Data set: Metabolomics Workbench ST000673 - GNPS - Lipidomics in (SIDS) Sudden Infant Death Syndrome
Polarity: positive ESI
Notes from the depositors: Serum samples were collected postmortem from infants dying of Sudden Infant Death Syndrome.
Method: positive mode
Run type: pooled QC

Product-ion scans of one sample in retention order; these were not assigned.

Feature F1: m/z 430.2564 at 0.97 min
M/Z  INTENSITY [%]
430.259  100
133.066  57
88.114  53
413.195  47
251.130  28
279.121  19
119.085  7
120.090  5
88.077  5
263.124  5
413.245  5
333.310  4
395.181  4
333.292  3

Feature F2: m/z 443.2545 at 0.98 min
M/Z  INTENSITY [%]
443.254  100
59.064  17
398.196  7
119.085  6
389.349  5
264.131  5
425.350  4
147.119  3
263.134  3
101.106  3
389.333  2
407.348  2
120.086  2
313.122  2

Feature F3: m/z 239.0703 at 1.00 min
M/Z  INTENSITY [%]
163.075  100
105.034  53
197.095  42
222.158  41
155.043  31
221.167  24
154.088  22
127.047  18
84.080  18
169.090  14
123.079  14
152.071  13
170.087  11
85.041  10

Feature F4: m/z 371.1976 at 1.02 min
M/Z  INTENSITY [%]
59.063  100
371.197  99
268.263  60
315.132  8
157.103  6
175.011  5
185.132  5
353.226  4
119.087  3
145.100  3
221.163  2
259.068  2
289.182  2
142.076  1

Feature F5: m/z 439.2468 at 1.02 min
M/Z  INTENSITY [%]
119.085  100
261.113  59
133.065  21
421.339  18
305.173  15
403.317  14
151.077  8
338.216  8
393.342  6
88.113  6
404.337  5
240.152  5
277.108  4
263.130  4

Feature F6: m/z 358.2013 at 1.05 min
M/Z  INTENSITY [%]
341.093  100
358.202  88
256.964  34
313.143  19
341.188  18
173.131  15
309.202  11
341.229  9
281.208  8
191.143  8
309.249  7
239.071  7
277.185  7
149.024  7

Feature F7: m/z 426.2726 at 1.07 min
M/Z  INTENSITY [%]
426.276  100
88.112  44
100.109  8
133.067  8
187.116  8
119.084  8
391.295  8
91.053  7
409.205  6
409.251  6
159.114  5
133.089  5
285.243  5
409.187  4

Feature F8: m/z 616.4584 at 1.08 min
M/Z  INTENSITY [%]
616.462  100
557.163  76
498.149  18
599.435  12
556.276  8
556.346  5
133.086  5
484.135  3
177.110  3
338.228  3
500.251  3
497.210  3

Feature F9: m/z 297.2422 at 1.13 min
M/Z  INTENSITY [%]
150.026  100
149.023  99
280.164  52
206.089  20
205.086  7
57.073  7
279.232  5
224.101  4
122.031  3
121.028  3
58.075  2
279.274  1
168.033  1

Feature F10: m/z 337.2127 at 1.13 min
M/Z  INTENSITY [%]
59.063  100
337.213  69
133.063  9
159.115  5
187.112  5
142.080  2
105.072  2
254.155  2
157.109  2
254.116  2
277.149  2
319.235  1
171.029  1
296.181  1

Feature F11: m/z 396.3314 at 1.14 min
M/Z  INTENSITY [%]
396.327  100
379.304  89
239.149  40
133.085  12
177.113  10
89.060  8
229.214  7
337.217  5
118.120  5
100.117  5
71.086  4
88.115  4
355.214  3
85.102  3

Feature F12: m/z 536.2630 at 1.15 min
M/Z  INTENSITY [%]
519.235  100
501.394  48
536.263  41
393.087  28
449.146  27
519.404  24
340.253  21
339.251  17
105.070  13
279.124  12
399.174  11
405.294  9
483.382  9
465.366  8

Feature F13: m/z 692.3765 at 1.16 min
M/Z  INTENSITY [%]
397.201  100
279.158  95
149.024  23
414.229  16
205.084  16
263.126  13
692.383  8
632.183  6
296.187  4
119.087  3
617.193  3
648.249  3
207.105  3
223.096  2

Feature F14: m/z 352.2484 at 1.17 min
M/Z  INTENSITY [%]
74.098  100
335.282  85
352.246  52
195.123  28
89.063  10
279.091  8
320.229  7
223.108  7
335.219  5
171.137  4
88.113  3
251.153  3
249.028  3
317.213  3

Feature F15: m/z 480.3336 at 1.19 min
M/Z  INTENSITY [%]
480.327  100
463.219  16
445.339  7
463.340  6
471.824  6
133.086  5
445.321  4
291.231  4
463.236  4
420.197  3
408.759  3
223.171  3
339.285  3
175.015  3

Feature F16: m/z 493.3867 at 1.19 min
M/Z  INTENSITY [%]
493.388  100
475.374  31
476.298  22
457.367  18
413.326  15
476.320  11
420.233  8
429.362  7
364.168  7
364.187  6
363.182  6
476.273  5
439.352  4
433.370  4

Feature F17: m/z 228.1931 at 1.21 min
M/Z  INTENSITY [%]
228.195  100
211.168  29
175.145  28
95.088  24
67.056  20
133.104  18
55.059  18
193.164  17
109.097  16
83.084  15
175.156  14
149.059  12
81.071  12
121.104  10

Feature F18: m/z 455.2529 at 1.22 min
M/Z  INTENSITY [%]
455.253  100
59.063  32
395.348  11
119.085  10
401.342  8
419.359  8
438.328  6
391.351  5
437.361  4
420.319  4
159.121  4
437.223  2
437.341  2
157.100  2

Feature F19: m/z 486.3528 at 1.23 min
M/Z  INTENSITY [%]
469.390  100
433.366  81
415.357  69
405.375  51
451.375  45
88.114  18
423.381  14
397.345  13
391.358  10
291.230  9
469.260  8
100.112  8
279.230  6
337.166  6

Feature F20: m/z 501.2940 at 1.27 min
M/Z  INTENSITY [%]
501.293  100
59.064  26
458.239  2
457.229  1
398.231  1
329.201  1
119.088  1
442.281  1
419.180  1
133.063  1

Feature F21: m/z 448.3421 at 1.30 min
M/Z  INTENSITY [%]
431.175  100
448.342  93
375.113  15
223.051  7
335.177  6
319.051  4
279.114  4
271.203  4
85.030  3
215.143  2
429.795  2
147.117  1
243.174  1

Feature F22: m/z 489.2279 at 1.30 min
M/Z  INTENSITY [%]
489.225  100
472.277  34
59.063  26
416.209  19
119.083  9
418.379  8
392.345  7
250.117  6
281.138  5
120.089  5
249.111  4
147.067  3
136.084  3
472.394  3

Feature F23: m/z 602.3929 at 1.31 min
M/Z  INTENSITY [%]
544.339  100
602.393  14
184.073  10
526.327  5
104.107  2
542.319  2

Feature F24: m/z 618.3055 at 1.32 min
M/Z  INTENSITY [%]
618.306  100
558.285  17
319.196  7
502.259  6
499.208  4
455.184  3
104.106  3
443.188  3
559.174  1
439.193  1
520.352  1
559.252  1
162.945  1
487.167  1

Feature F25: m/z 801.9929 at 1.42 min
M/Z  INTENSITY [%]
542.322  100
801.983  25
483.248  24
543.325  8
566.320  6
518.323  6
520.342  4
104.108  3
574.270  2
484.254  2
431.174  2
558.292  1
567.327  1
544.327  1

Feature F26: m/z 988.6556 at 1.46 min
M/Z  INTENSITY [%]
542.320  100
520.333  19
518.322  14
519.325  14
483.247  8
460.252  2
566.325  2
496.354  1
568.352  1

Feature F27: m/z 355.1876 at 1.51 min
M/Z  INTENSITY [%]
295.196  100
159.114  41
59.062  36
100.118  34
159.124  31
188.111  30
187.102  21
133.063  20
212.168  16
119.083  16
199.067  16
255.136  12
121.104  8
243.137  6

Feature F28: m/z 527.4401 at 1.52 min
M/Z  INTENSITY [%]
527.444  100
59.062  24
510.378  22
510.324  8
468.279  8
342.179  5
341.174  5
104.108  5
525.632  4
491.293  4
467.286  4
467.229  4
184.073  3
486.293  3

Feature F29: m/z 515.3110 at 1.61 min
M/Z  INTENSITY [%]
515.313  100
478.328  13
104.108  9
485.776  5
313.276  4
431.193  4
475.215  2
162.947  2
419.188  2
478.256  2
316.947  2
240.100  1
86.098  1
329.208  1

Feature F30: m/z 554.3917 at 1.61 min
M/Z  INTENSITY [%]
496.340  100
184.074  14
554.392  12
478.329  8
104.108  3

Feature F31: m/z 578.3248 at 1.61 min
M/Z  INTENSITY [%]
520.341  100
518.321  72
526.303  42
104.107  42
459.243  27
184.073  14
415.210  13
462.286  13
403.213  11
561.413  9
266.062  9
496.345  9
462.264  9
478.342  7

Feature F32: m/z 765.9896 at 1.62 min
M/Z  INTENSITY [%]
518.321  100
459.250  28
765.990  23
519.322  10
104.108  3
460.245  2
510.345  1

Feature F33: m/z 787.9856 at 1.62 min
M/Z  INTENSITY [%]
787.992  100
518.321  23
104.110  6
515.302  6
534.288  4
496.350  4
691.487  3
459.266  3
184.071  2
540.315  2
540.340  1

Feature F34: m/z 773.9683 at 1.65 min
M/Z  INTENSITY [%]
534.294  100
518.322  53
773.969  39
459.242  19
496.339  19
519.324  16
535.314  11
104.108  9
520.329  8
478.323  8
714.264  7
475.207  6
520.344  5
496.371  5

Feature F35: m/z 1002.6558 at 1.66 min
M/Z  INTENSITY [%]
1002.655  100
991.669  61
496.339  16
992.669  12
518.320  11
459.248  2
497.343  2
478.327  2
184.072  1
510.358  1
754.988  1
519.324  1
104.107  1
599.446  1

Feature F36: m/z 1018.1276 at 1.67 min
M/Z  INTENSITY [%]
1018.130  100
496.342  11
522.355  7
184.073  4
497.341  3
523.360  3
478.327  1
518.327  1
510.353  1
955.529  1
955.499  1
104.108  1
1014.854  1
504.341  1

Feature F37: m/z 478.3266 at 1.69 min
M/Z  INTENSITY [%]
478.330  100
461.185  15
436.173  13
229.003  6
419.258  5
433.156  4
435.171  3
183.041  3
405.128  3
86.099  2
163.016  2
380.108  2
223.052  2
377.091  2

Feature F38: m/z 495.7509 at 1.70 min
M/Z  INTENSITY [%]
184.073  100
478.330  56
104.108  26
313.275  9
125.000  7
86.098  5
419.257  4
258.111  4
166.063  3
60.084  1

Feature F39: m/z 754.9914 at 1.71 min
M/Z  INTENSITY [%]
518.322  100
496.339  77
754.995  19
459.249  18
519.324  9
184.073  6
497.343  6
478.332  6
104.108  4
460.254  1

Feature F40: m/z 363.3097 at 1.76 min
M/Z  INTENSITY [%]
303.220  100
195.121  59
281.177  27
251.049  24
89.061  17
133.089  14
304.222  13
177.112  6
280.205  5
153.099  5
177.129  4
242.945  3
107.069  3
178.067  3

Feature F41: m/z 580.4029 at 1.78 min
M/Z  INTENSITY [%]
522.356  100
580.407  19
184.074  13
504.345  6
104.108  3

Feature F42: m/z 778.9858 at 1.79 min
M/Z  INTENSITY [%]
518.324  100
544.338  59
778.987  49
459.249  25
485.264  23
522.360  22
719.400  9
541.829  8
496.340  6
219.174  5
363.310  5
545.331  5
460.253  5
104.106  5

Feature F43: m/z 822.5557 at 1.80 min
M/Z  INTENSITY [%]
518.323  100
822.547  42
544.334  18
522.357  12
459.245  11
542.323  10
523.347  6
520.337  5
523.368  4
820.538  3
485.263  2
542.338  2
435.153  2
437.208  2

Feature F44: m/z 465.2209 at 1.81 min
M/Z  INTENSITY [%]
235.148  100
331.146  52
465.219  39
237.165  31
220.126  23
313.131  12
223.148  10
119.086  9
197.073  9
225.067  9
281.107  9
448.350  8
259.014  7
299.117  5

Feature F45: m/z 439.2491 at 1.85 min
M/Z  INTENSITY [%]
319.195  100
439.249  76
379.220  18
135.081  8
263.127  8
207.102  5
133.064  3
422.357  3
305.179  3
159.116  3
119.087  3
199.111  2
177.127  2
320.199  2

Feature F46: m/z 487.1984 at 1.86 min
M/Z  INTENSITY [%]
487.202  100
219.056  11
353.129  8
470.393  3
434.371  3
443.301  2
443.329  1
319.189  1
171.133  1
281.001  1
157.062  1

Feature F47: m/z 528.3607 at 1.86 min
M/Z  INTENSITY [%]
528.363  100
469.291  34
487.201  17
328.208  6
511.409  5
329.209  5
104.109  4
339.290  3
161.017  2
133.085  2
327.197  2
425.273  2
219.056  2
177.112  2

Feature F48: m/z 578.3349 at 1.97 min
M/Z  INTENSITY [%]
578.332  100
533.281  16
88.113  9
435.169  4
119.085  4
457.202  2
560.474  2
518.253  2
120.089  2
399.207  2
104.109  2
561.286  2
532.274  2
184.074  2

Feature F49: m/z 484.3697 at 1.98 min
M/Z  INTENSITY [%]
484.368  100
284.179  33
285.180  26
467.380  24
283.177  16
133.085  9
89.062  7
104.107  5
134.089  5
177.112  4
179.115  3
135.090  3
449.347  2
105.110  2

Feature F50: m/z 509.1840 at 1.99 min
M/Z  INTENSITY [%]
509.184  100
453.119  49
492.225  33
380.102  17
223.050  15
436.163  13
435.162  11
379.094  10
321.033  7
397.056  6
378.094  5
492.338  4
335.172  4
205.039  3

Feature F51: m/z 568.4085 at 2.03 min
M/Z  INTENSITY [%]
510.354  100
568.410  13
184.073  12
492.344  8
533.220  2
533.464  2
104.108  2
509.259  2
551.217  1
551.454  1
327.286  1

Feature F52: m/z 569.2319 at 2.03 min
M/Z  INTENSITY [%]
569.228  100
511.356  19
510.351  4
184.074  2
551.465  1
455.133  1
482.353  1
493.358  1
453.108  1
509.196  1
185.076  1
511.179  1
511.323  1
453.146  1

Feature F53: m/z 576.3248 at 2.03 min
M/Z  INTENSITY [%]
576.325  100
531.273  37
88.113  17
119.086  15
263.127  6
397.200  6
411.179  3
133.065  3
307.117  2
433.153  1
235.148  1
520.340  1
243.104  1
574.518  1

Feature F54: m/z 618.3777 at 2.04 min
M/Z  INTENSITY [%]
618.373  100
88.113  29
531.272  9
119.086  2
88.077  2
397.203  1
263.129  1
307.116  1
133.064  1
411.177  1
559.167  1

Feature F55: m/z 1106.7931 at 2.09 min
M/Z  INTENSITY [%]
576.329  100
1106.788  59
532.335  50
618.374  31
576.405  25
531.280  22
618.475  15
617.466  9
510.353  8
1046.677  6
530.365  4
511.379  4
534.343  4
850.515  4

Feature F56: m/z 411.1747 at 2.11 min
M/Z  INTENSITY [%]
411.180  100
310.170  74
133.065  70
351.224  31
393.287  13
327.082  10
296.180  9
351.197  9
370.199  6
328.173  4
351.188  4
243.097  3
151.076  3
295.198  3

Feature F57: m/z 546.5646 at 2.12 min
M/Z  INTENSITY [%]
487.276  100
341.303  23
184.072  17
146.980  16
529.251  16
544.601  11
529.277  7
104.108  7
395.178  5
529.340  5
486.261  5
486.289  5
528.323  5
113.096  4

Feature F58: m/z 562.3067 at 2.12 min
M/Z  INTENSITY [%]
562.308  100
531.277  14
74.098  11
527.412  10
119.087  8
545.416  8
452.166  4
532.336  4
263.129  4
433.158  4
503.259  3
411.182  3
481.404  3
397.214  2

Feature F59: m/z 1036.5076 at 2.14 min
M/Z  INTENSITY [%]
531.274  100
548.300  46
1036.510  42
506.360  6
397.200  5
119.086  4
411.181  3
263.128  2
307.117  2
489.213  1
133.064  1
547.271  1

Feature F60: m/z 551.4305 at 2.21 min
M/Z  INTENSITY [%]
295.193  100
551.437  86
534.288  61
119.086  15
120.089  9
238.168  6
414.194  6
237.163  5
533.451  5
133.066  3
310.131  3
400.205  3
59.065  2
439.127  2

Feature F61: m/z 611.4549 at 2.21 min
M/Z  INTENSITY [%]
295.195  100
551.435  88
576.468  65
594.480  49
524.373  31
558.460  27
279.232  18
280.234  14
404.363  12
355.219  10
184.072  8
403.362  5
277.213  5
540.452  4

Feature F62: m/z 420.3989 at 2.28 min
M/Z  INTENSITY [%]
171.137  100
420.405  96
88.113  95
403.226  36
385.299  25
403.294  23
337.224  13
325.042  12
313.004  12
403.326  12
150.027  10
385.356  9
282.952  8
385.229  7

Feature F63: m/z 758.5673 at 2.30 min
M/Z  INTENSITY [%]
758.565  100
184.072  17
546.355  6
714.540  2
714.500  2
228.259  1
228.268  1
756.038  1
617.359  1
531.289  1

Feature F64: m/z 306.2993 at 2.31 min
M/Z  INTENSITY [%]
107.072  100
289.274  89
89.061  36
306.299  34
289.197  4
57.073  4
85.104  4
271.148  2
71.089  2
171.138  2
63.047  2
89.083  2
246.070  2
99.122  1

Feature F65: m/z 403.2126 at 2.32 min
M/Z  INTENSITY [%]
403.212  100
321.209  81
343.201  11
362.240  6
125.093  2
385.324  2
149.140  1
362.221  1
361.198  1

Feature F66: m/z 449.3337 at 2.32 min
M/Z  INTENSITY [%]
59.064  100
391.363  58
431.342  35
389.232  35
346.308  31
431.360  25
413.340  21
413.320  13
329.201  13
407.266  11
377.326  11
319.256  10
414.294  9
413.349  9

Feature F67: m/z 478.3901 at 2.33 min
M/Z  INTENSITY [%]
478.386  100
88.114  72
425.359  16
418.190  16
443.334  13
401.233  13
461.360  6
443.347  6
418.159  4
397.333  4
321.214  4
187.145  3
88.074  3
377.170  2

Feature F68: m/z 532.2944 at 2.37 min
M/Z  INTENSITY [%]
473.263  100
119.085  19
473.303  12
104.108  11
327.288  7
120.090  6
146.979  5
398.205  5
472.281  4
497.336  3
412.188  3
518.322  3
515.361  3
133.061  3

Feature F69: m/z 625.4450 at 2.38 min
M/Z  INTENSITY [%]
625.447  100
524.371  37
525.373  9
526.375  7
343.199  6
184.071  5
563.315  4
506.359  2
590.481  2
59.063  2
104.110  1
507.374  1
525.343  1
507.350  1

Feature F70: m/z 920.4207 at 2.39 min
M/Z  INTENSITY [%]
920.412  100
638.158  74
546.350  22
594.178  7
521.144  7
524.363  5
594.152  3
656.159  2
487.284  2
860.385  2
656.190  1
638.427  1
617.157  1

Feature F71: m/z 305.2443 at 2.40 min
M/Z  INTENSITY [%]
305.241  100
175.077  5
288.146  4
263.156  4
114.064  3
189.163  3
97.100  3
261.213  1
133.023  1

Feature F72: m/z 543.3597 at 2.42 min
M/Z  INTENSITY [%]
506.361  100
104.108  70
513.808  41
459.217  34
341.309  27
506.288  16
447.218  14
240.101  12
504.797  11
162.947  10
472.434  10
514.310  7
329.201  7
330.218  7

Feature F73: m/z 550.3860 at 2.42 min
M/Z  INTENSITY [%]
550.382  100
184.073  37
533.281  34
119.086  8
491.295  5
521.273  5
506.362  4
399.207  4
532.379  4
120.089  3
279.123  2
147.066  2
343.312  2
237.166  2

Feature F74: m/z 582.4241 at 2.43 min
M/Z  INTENSITY [%]
524.371  100
184.073  12
582.423  12
506.361  6
104.107  2

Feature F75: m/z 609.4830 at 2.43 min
M/Z  INTENSITY [%]
327.228  100
592.462  22
574.470  20
609.492  19
184.072  11
568.329  9
591.456  7
326.189  7
185.075  7
524.389  6
591.439  5
546.359  5
104.113  5
279.232  4

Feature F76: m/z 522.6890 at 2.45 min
M/Z  INTENSITY [%]
184.073  100
88.114  45
459.218  26
505.417  22
104.109  19
504.344  14
132.140  13
504.319  13
125.001  10
504.374  8
504.409  8
477.220  7
166.064  6
504.353  5

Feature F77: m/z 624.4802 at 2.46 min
M/Z  INTENSITY [%]
525.372  100
524.372  84
562.316  46
184.072  19
506.295  11
487.274  8
564.310  7
507.368  7
461.226  5
607.471  4
589.472  4
506.362  4
104.108  3
508.300  3

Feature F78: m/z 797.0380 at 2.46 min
M/Z  INTENSITY [%]
546.352  100
524.370  72
797.036  21
487.277  15
547.355  8
506.362  5
184.072  5
104.106  3
627.478  3
525.377  2
525.355  2
488.277  1
544.595  1

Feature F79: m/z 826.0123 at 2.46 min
M/Z  INTENSITY [%]
543.343  100
826.024  23
543.841  13
546.358  6
524.365  4
548.340  3
506.337  3
547.368  1
506.368  1
184.080  1
637.305  1

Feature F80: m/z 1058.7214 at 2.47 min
M/Z  INTENSITY [%]
1058.718  100
1047.734  31
524.372  10
546.356  6
1048.741  4
525.371  1
487.285  1
506.358  1
797.021  1
562.326  1
526.377  1
538.394  1
104.106  1
547.343  1

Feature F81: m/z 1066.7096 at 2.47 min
M/Z  INTENSITY [%]
1066.706  100
546.352  12
524.373  2
547.358  2
805.027  2
1043.636  2
637.294  1
428.373  1
525.372  1
429.383  1
487.283  1
982.566  1
548.356  1
429.366  1

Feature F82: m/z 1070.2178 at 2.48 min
M/Z  INTENSITY [%]
546.353  100
547.355  53
1070.214  45
487.279  27
488.282  8
1067.295  3
805.015  2
538.385  2
524.371  2
627.474  2
548.364  2
805.541  2
104.108  1
609.469  1

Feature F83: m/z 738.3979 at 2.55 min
M/Z  INTENSITY [%]
637.303  100
102.129  83
581.243  38
101.109  20
102.092  12
100.114  10
525.181  7
736.055  3
659.293  3

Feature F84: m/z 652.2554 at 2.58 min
M/Z  INTENSITY [%]
635.292  100
184.072  13
579.225  9
637.294  6
644.318  4
600.306  4
581.233  4
579.245  4
561.484  3
579.212  2
562.333  2

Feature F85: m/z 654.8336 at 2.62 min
M/Z  INTENSITY [%]
638.308  100
637.305  66
581.243  35
582.247  32
525.181  10
526.184  8
337.025  4
393.087  4
469.119  2
654.834  2
394.090  1
470.124  1

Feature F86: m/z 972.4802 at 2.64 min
M/Z  INTENSITY [%]
637.305  100
654.332  30
972.479  24
581.242  13
638.309  10
655.336  3
525.178  2

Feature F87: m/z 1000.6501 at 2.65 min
M/Z  INTENSITY [%]
364.342  100
347.316  48
1000.636  48
151.097  40
637.307  7
654.330  3
710.385  2
659.294  2
938.511  1
659.275  1
133.086  1

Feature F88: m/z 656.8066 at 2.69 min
M/Z  INTENSITY [%]
639.311  100
640.313  76
583.252  31
584.256  19
616.179  17
637.292  9
581.244  8
59.064  7
637.316  5
527.175  5
582.243  5
527.203  5
656.802  4
528.195  4

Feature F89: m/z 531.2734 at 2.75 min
M/Z  INTENSITY [%]
531.273  100
119.086  46
397.198  11
133.065  10
263.130  9
411.181  7
307.119  5
235.149  2
243.102  2
237.165  1
135.082  1
261.111  1
117.071  1
111.043  1

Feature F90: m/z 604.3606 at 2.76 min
M/Z  INTENSITY [%]
604.364  100
74.099  17
531.276  11
487.282  6
324.285  5
546.350  5
323.276  3
397.204  3
119.085  3
587.429  3
563.390  2
411.183  2
307.118  1
263.128  1

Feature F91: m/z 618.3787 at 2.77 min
M/Z  INTENSITY [%]
618.374  100
88.114  33
531.277  13
88.077  3
119.086  2
338.242  2
397.201  2
337.237  2
263.128  1
133.065  1
411.177  1
340.252  1
307.124  1
